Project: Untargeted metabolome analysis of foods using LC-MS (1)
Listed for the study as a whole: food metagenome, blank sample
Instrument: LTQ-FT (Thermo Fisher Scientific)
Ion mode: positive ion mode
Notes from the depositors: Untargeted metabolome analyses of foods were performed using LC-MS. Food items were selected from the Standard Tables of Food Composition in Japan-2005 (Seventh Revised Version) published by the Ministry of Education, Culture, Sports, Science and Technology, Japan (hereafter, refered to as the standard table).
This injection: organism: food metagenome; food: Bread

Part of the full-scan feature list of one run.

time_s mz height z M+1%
2245 1000.662 3.0e4 - -
2245 1070.057 2.9e4 - -
2245 1166.634 2.4e4 - -
2245 1348.911 2.2e4 - -
2247 759.920 1.1e5 2 65
2247 1400.049 9.7e4 - -
2247 1023.901 8.3e4 - -
2247 1408.257 6.9e4 1 38
2247 1167.136 6.8e4 - -
2247 875.407 6.2e4 2 151
2247 1194.222 5.5e4 3 122
2247 1408.857 5.4e4 - -
2247 1408.460 5.4e4 - -
2247 872.152 5.2e4 - -
2247 726.069 4.4e4 3 128
2247 615.341 4.2e4 - -
2247 875.282 4.1e4 1 63
2247 1000.504 4.1e4 - -
2247 1024.316 4.0e4 - -
2247 1000.373 3.9e4 3 227
2247 1023.328 3.7e4 - -
2247 1070.344 3.7e4 - -
2247 1221.227 3.6e4 - -
2247 518.461 3.6e4 - -
2247 1200.709 3.3e4 2 98
2247 1046.619 3.1e4 1 75
2247 1189.531 3.1e4 - -
2247 1000.647 2.9e4 - -
2247 1173.975 2.8e4 - -
2247 483.071 2.7e4 - -
2247 1216.555 2.5e4 2 102
2247 1166.921 2.4e4 - -
2247 1053.047 2.3e4 - -
2247 1066.344 2.2e4 - -
2249 1000.555 1.2e5 - -
2249 875.532 1.1e5 2 57
2249 487.930 1.1e5 3 87
2249 1000.412 1.1e5 - -
2249 1400.850 1.0e5 - -
2249 1000.269 8.0e4 1 37
